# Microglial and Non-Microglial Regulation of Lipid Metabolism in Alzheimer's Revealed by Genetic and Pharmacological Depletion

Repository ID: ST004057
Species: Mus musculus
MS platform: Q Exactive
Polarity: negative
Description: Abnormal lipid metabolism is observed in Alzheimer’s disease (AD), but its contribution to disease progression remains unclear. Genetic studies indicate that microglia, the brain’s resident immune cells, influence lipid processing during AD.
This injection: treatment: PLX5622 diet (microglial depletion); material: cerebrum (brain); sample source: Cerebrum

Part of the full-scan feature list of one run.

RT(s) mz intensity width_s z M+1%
169 587.502 2.9e4 4 - -
171 781.518 4.5e4 10 - -
171 728.375 3.1e4 2 - -
173 703.299 5.7e4 13 - -
173 824.934 5.3e4 10 - -
173 567.461 5.2e4 8 - -
173 784.936 4.9e4 16 - -
173 794.545 4.9e4 10 - -
173 768.543 4.0e4 9 - -
173 586.322 3.1e4 18 - -
173 708.945 3.1e4 6 - -
173 645.387 2.7e4 3 - -
174 992.416 5.6e4 12 - -
174 734.970 5.3e4 10 - -
174 786.391 4.7e4 5 - -
174 600.944 4.6e4 8 - -
174 859.427 4.5e4 26 - -
174 874.928 4.4e4 21 - -
174 908.638 3.9e4 5 - -
174 983.811 3.8e4 13 - -
174 783.930 3.7e4 13 - -
174 902.637 3.3e4 4 - -
174 617.355 3.1e4 14 - -
174 710.430 3.0e4 5 - -
174 644.473 2.7e4 8 - -
174 861.942 2.6e4 4 - -
174 867.929 7.0e4 10 - -
174 760.440 6.6e4 6 - -
174 678.463 6.3e4 9 - -
174 759.977 5.6e4 10 - -
174 917.925 5.4e4 12 - -
174 733.483 5.3e4 4 - -
174 835.563 5.2e4 9 - -
174 785.490 5.2e4 6 - -
174 841.499 4.9e4 9 - -
174 655.419 4.5e4 6 - -
174 913.578 3.8e4 24 - -
174 808.664 3.8e4 12 - -
174 870.620 3.8e4 10 - -
174 810.437 3.7e4 7 - -
174 567.534 3.6e4 10 - -
175 857.928 3.1e4 4 - -
175 834.567 4.1e4 6 - -
176 712.484 3.4e4 4 - -
176 662.339 3.0e4 8 - -
176 765.525 3.9e4 6 - -
177 776.556 5.3e4 5 - -
177 853.576 3.7e4 13 - -
178 788.972 2.9e4 15 - -
178 842.431 2.7e4 4 - -
179 627.450 4.4e4 3 - -
179 563.301 4.0e4 6 - -
179 892.425 3.5e4 9 - -
179 622.956 2.5e4 8 - -
179 593.951 2.3e4 4 - -
180 854.495 2.5e4 4 - -
180 605.455 2.2e4 3 - -
181 628.909 3.6e4 5 - -
181 710.948 2.5e4 4 - -
181 604.313 2.6e4 10 - -
182 892.642 5.4e4 3 - -
182 957.921 4.2e4 6 - -
182 791.934 4.1e4 6 - -
182 814.594 3.4e4 5 - -
182 967.922 2.7e4 6 - -
182 906.924 2.6e4 2 - -
182 568.450 3.5e4 6 - -
182 840.933 3.2e4 8 - -
183 618.447 2.4e4 8 - -
184 551.954 4.8e4 16 - -
184 760.468 2.4e4 3 - -
184 909.927 6.9e4 2 - -
184 733.934 3.8e4 9 - -
184 907.925 3.6e4 8 - -
184 922.919 3.5e4 10 - -
184 995.124 3.4e4 9 - -
184 658.938 3.1e4 12 - -
184 668.444 3.0e4 6 - -
184 599.319 2.9e4 4 - -
184 559.455 2.7e4 3 - -
184 610.955 2.5e4 8 - -
184 957.128 2.3e4 2 - -
185 942.420 4.7e4 3 - -
185 627.450 4.4e4 9 - -
185 615.376 3.6e4 9 - -
185 567.461 2.9e4 7 - -
185 605.455 2.7e4 5 - -
185 856.506 2.6e4 4 - -
185 678.906 2.6e4 7 - -
185 706.938 2.9e4 12 - -
186 785.488 4.1e4 8 - -
186 889.482 3.5e4 9 - -
186 613.301 2.2e4 5 - -
186 635.448 1.9e4 3 - -
187 776.557 5.7e4 10 - -
187 700.536 3.7e4 8 - -
187 808.568 3.5e4 3 - -
187 642.494 2.7e4 6 - -
187 892.530 2.6e4 11 - -
187 574.955 6.9e4 20 - -
187 950.921 6.4e4 3 - -
187 656.941 4.7e4 38 - -
187 712.484 3.2e4 9 - -
187 796.986 3.2e4 6 - -
187 606.887 2.9e4 6 - -
187 957.921 2.8e4 6 - -
187 555.439 2.6e4 6 - -
187 795.515 2.5e4 6 - -
187 621.450 2.4e4 5 - -
189 630.958 5.0e4 7 - -
189 708.944 4.0e4 8 - -
189 563.302 2.6e4 6 - -
189 710.948 2.2e4 4 - -
189 678.462 2.8e4 3 - -
192 888.847 3.5e4 15 - -
192 957.128 3.6e4 6 - -
193 831.536 6.1e4 6 - -
193 675.484 3.9e4 7 - -
193 795.372 3.9e4 3 - -
193 834.947 3.6e4 16 - -
193 577.453 3.6e4 5 - -
193 840.932 3.4e4 10 - -
193 674.945 2.9e4 5 - -
193 747.495 6.2e4 10 - -
193 794.568 6.1e4 18 - -
193 933.921 6.0e4 21 - -
193 992.417 5.7e4 7 - -
193 728.511 5.4e4 7 - -
193 592.479 4.9e4 7 - -
193 683.499 4.4e4 12 - -
193 712.483 4.0e4 3 - -
193 907.924 4.0e4 8 - -
193 562.518 3.9e4 7 - -
193 651.947 3.7e4 3 - -
193 813.446 3.5e4 9 - -
193 664.425 2.7e4 4 - -
194 776.557 6.6e4 4 - -
194 814.595 4.6e4 10 - -
194 990.922 4.6e4 7 - -
194 834.567 3.6e4 5 - -
194 655.549 3.5e4 8 - -
194 857.929 3.4e4 10 - -
194 710.970 3.0e4 3 - -
194 615.376 3.0e4 9 - -
195 843.432 8.5e4 4 - -
195 826.548 8.4e4 6 - -
195 844.605 7.5e4 21 - -
195 818.532 6.7e4 5 - -
195 713.993 6.3e4 11 - -
195 802.406 6.0e4 31 - -
195 880.506 5.8e4 5 - -
195 785.488 5.5e4 5 - -
195 855.499 5.4e4 11 1 63
195 729.455 5.1e4 6 - -
195 808.432 4.9e4 3 - -
195 711.476 4.8e4 4 - -
195 784.937 4.6e4 4 - -
195 860.541 4.1e4 2 - -
195 575.315 4.0e4 9 - -
195 605.455 4.0e4 3 - -
195 796.483 3.8e4 4 - -
195 662.338 3.8e4 7 - -
195 700.536 3.4e4 4 - -
198 776.555 7.3e4 4 - -
198 630.958 3.8e4 3 - -
198 972.831 8.1e4 30 - -
198 607.471 7.4e4 8 - -
198 596.469 6.9e4 24 - -
198 565.537 6.5e4 15 - -
198 758.495 4.2e4 5 - -
198 975.781 3.6e4 3 - -
198 714.498 3.4e4 5 - -
199 812.443 7.1e4 23 - -
199 835.585 6.7e4 13 - -
199 789.476 6.5e4 15 - -
199 997.825 6.1e4 6 - -
199 600.944 5.7e4 15 - -
199 703.516 5.7e4 6 - -
199 678.463 5.6e4 10 - -
199 853.576 5.3e4 14 - -
199 902.636 5.1e4 17 - -
199 830.590 5.0e4 7 - -
199 729.542 4.8e4 28 - -
199 712.986 4.0e4 8 - -
199 798.644 3.8e4 5 - -
199 565.437 7.2e4 5 - -
199 833.928 4.9e4 26 - -
199 917.925 4.5e4 19 - -
199 655.549 4.3e4 21 - -
199 718.401 4.2e4 14 - -
199 567.533 4.0e4 5 - -
199 599.318 3.7e4 4 - -
200 826.431 8.1e4 9 - -
200 838.539 5.9e4 15 - -
200 841.499 5.6e4 8 - -
200 601.950 5.5e4 17 - -
200 808.568 5.5e4 6 - -
200 845.608 5.5e4 5 - -
200 723.363 5.1e4 21 - -
200 913.579 4.7e4 17 - -
200 942.806 4.3e4 5 - -
200 834.568 3.8e4 4 - -
200 764.522 8.5e4 13 - -
200 723.476 8.4e4 15 - -
200 852.573 8.2e4 8 - -
200 846.525 7.9e4 6 - -
200 798.535 7.9e4 21 - -
200 834.485 7.8e4 12 - -
200 565.518 7.4e4 5 - -
200 562.518 7.2e4 4 - -
200 716.521 7.2e4 12 1 59
200 796.985 6.7e4 9 - -
200 841.926 6.5e4 15 - -
200 858.496 5.7e4 27 - -
200 572.429 5.5e4 7 - -
200 557.334 5.2e4 19 - -
200 733.413 5.2e4 21 - -
200 893.428 4.9e4 31 - -
200 760.468 4.8e4 12 - -
200 807.534 4.7e4 7 - -
200 711.476 4.6e4 4 - -
200 813.581 4.5e4 10 - -
200 888.848 3.7e4 2 - -
201 776.557 7.4e4 9 - -
201 700.498 7.1e4 13 - -
201 678.402 6.7e4 21 - -
201 796.510 6.1e4 21 - -
201 712.484 5.9e4 14 - -
201 685.543 5.2e4 9 - -
201 567.272 5.0e4 13 - -
201 752.007 4.3e4 3 - -
201 586.322 3.9e4 12 - -
202 567.461 4.2e4 10 - -
202 847.529 3.8e4 9 - -
202 801.545 3.8e4 16 - -
202 582.516 3.6e4 8 - -
205 718.464 8.4e4 8 - -
205 557.309 6.5e4 22 - -
205 733.483 5.8e4 28 - -
205 794.545 5.4e4 14 - -
205 957.920 5.2e4 7 - -
205 678.462 5.0e4 5 - -
205 656.941 3.6e4 4 - -
205 709.437 8.2e4 34 - -
205 724.943 6.2e4 30 - -
205 841.928 5.9e4 11 - -
205 564.278 4.8e4 23 - -
205 783.930 4.7e4 16 - -
205 785.489 3.9e4 4 - -
206 774.935 5.8e4 19 - -
206 683.499 4.7e4 15 - -
206 760.440 4.6e4 4 - -
206 621.450 3.7e4 10 - -
206 657.484 3.3e4 6 - -
206 734.469 4.8e4 17 2 108
206 710.431 3.6e4 14 - -
206 700.537 3.3e4 4 - -
207 587.318 7.4e4 8 - -
207 983.843 6.9e4 15 - -
207 941.803 6.4e4 10 - -
207 874.605 6.2e4 8 - -
207 907.924 5.8e4 6 - -
207 809.612 4.9e4 20 - -
207 983.810 4.9e4 22 - -
207 834.567 4.8e4 9 - -
207 674.944 4.6e4 8 - -
207 784.936 4.5e4 12 - -
207 779.576 4.3e4 9 - -
207 856.507 3.5e4 12 - -
207 784.986 8.0e4 27 - -
207 943.425 7.8e4 10 - -
207 979.130 7.1e4 21 - -
207 876.585 5.8e4 19 - -
207 584.416 4.6e4 15 - -
207 783.435 3.9e4 7 - -
207 813.446 3.8e4 7 - -
208 888.847 3.7e4 7 - -
208 758.495 3.4e4 8 - -
208 807.548 5.5e4 15 - -
208 845.608 5.1e4 5 - -
208 795.514 4.4e4 6 - -
208 823.529 4.2e4 7 - -
209 586.322 2.9e4 4 - -
210 759.434 6.2e4 24 - -
210 770.504 6.1e4 19 - -
210 593.492 6.1e4 23 - -
210 818.839 4.9e4 10 - -
210 995.125 4.7e4 12 - -
210 678.906 4.3e4 7 - -
210 993.423 3.7e4 3 - -
210 551.954 3.1e4 4 - -
210 571.289 2.9e4 6 - -
210 660.952 4.0e4 19 - -
210 630.958 3.8e4 5 - -
211 658.937 3.6e4 4 - -
211 974.830 2.8e4 7 - -
213 776.555 8.4e4 5 - -
213 665.438 6.7e4 16 - -
213 959.923 6.1e4 6 - -
213 893.619 5.4e4 7 - -
213 813.581 5.1e4 12 - -
213 913.578 4.8e4 13 - -
214 876.621 7.8e4 7 1 58
214 807.534 7.7e4 15 - -
214 752.006 4.5e4 6 - -
214 950.920 4.5e4 4 - -
214 870.620 4.6e4 5 - -
214 889.481 4.2e4 9 - -
214 808.432 4.1e4 5 - -
214 857.929 3.4e4 7 - -
215 703.192 8.4e4 7 - -
215 564.342 8.0e4 6 - -
215 659.548 8.0e4 4 - -
215 861.231 7.4e4 18 - -
215 550.518 7.4e4 15 - -
215 776.507 6.9e4 8 - -
215 808.568 6.8e4 7 - -
215 592.479 6.4e4 7 - -
215 892.642 6.1e4 6 - -
215 587.344 5.9e4 7 - -
215 567.272 5.7e4 6 - -
215 794.546 5.5e4 11 - -
215 605.455 5.4e4 10 - -
215 562.518 5.4e4 10 - -
215 798.644 4.2e4 4 - -
215 888.847 4.1e4 6 - -
215 892.530 3.8e4 5 - -
215 657.484 3.7e4 6 - -
215 685.515 5.6e4 9 - -
215 708.944 3.8e4 5 - -
215 907.530 2.8e4 5 - -
216 922.919 4.0e4 6 - -
216 783.436 4.2e4 7 - -
216 796.483 3.4e4 6 2 121
216 911.560 3.1e4 5 - -
217 722.340 6.4e4 23 - -
217 750.480 5.1e4 5 - -
217 678.463 4.6e4 6 - -
217 974.830 4.2e4 4 - -
217 604.313 3.8e4 5 - -
217 855.498 3.1e4 16 - -
217 615.375 3.0e4 6 - -
217 775.530 2.9e4 10 - -
217 655.419 2.7e4 3 - -
217 941.802 4.9e4 2 - -
217 902.636 4.0e4 5 - -
217 780.948 3.4e4 7 - -
217 722.468 2.9e4 6 - -
218 917.925 3.9e4 8 - -
218 589.460 3.5e4 5 - -
219 674.946 3.7e4 17 - -
219 599.319 3.1e4 10 - -
219 860.542 2.6e4 4 - -
220 783.930 6.0e4 12 - -
220 711.475 4.4e4 12 - -
220 685.319 3.3e4 10 - -
220 908.638 3.3e4 4 - -
221 950.921 4.9e4 8 - -
221 567.461 3.5e4 4 - -
221 906.925 3.1e4 5 - -
222 892.531 2.7e4 3 - -
222 768.955 5.2e4 39 - -
222 575.315 3.5e4 10 - -
223 888.847 3.3e4 10 - -
224 630.958 4.0e4 16 - -
224 708.944 6.3e4 10 - -
224 834.561 5.7e4 9 - -
224 601.950 5.3e4 6 - -
224 658.938 4.3e4 6 - -
224 628.909 4.0e4 9 - -
224 806.931 3.6e4 19 - -
224 722.468 2.8e4 4 - -
225 792.542 7.9e4 2 - -
225 754.573 5.4e4 5 - -
225 809.612 4.7e4 13 - -
225 564.278 4.5e4 2 - -
225 784.936 4.3e4 16 - -
225 750.480 3.9e4 10 - -
225 922.919 3.7e4 5 - -
225 733.934 3.7e4 10 - -
225 992.417 3.3e4 6 - -
225 880.502 3.3e4 3 - -
225 551.954 3.2e4 12 - -
225 783.435 3.1e4 3 - -
225 995.124 2.9e4 3 - -
225 678.463 5.0e4 6 - -
225 810.942 3.0e4 10 - -
225 847.529 2.7e4 7 - -
225 804.952 2.3e4 4 - -
226 710.468 4.3e4 4 - -
226 585.451 3.8e4 13 - -
226 771.977 3.7e4 5 - -
226 834.947 3.4e4 12 - -
226 577.453 5.6e4 9 - -
226 576.447 3.8e4 14 - -
226 751.436 2.6e4 4 - -
227 778.900 3.0e4 6 - -
227 706.937 2.3e4 6 - -
228 822.926 1.8e4 4 - -
229 957.128 3.5e4 8 - -
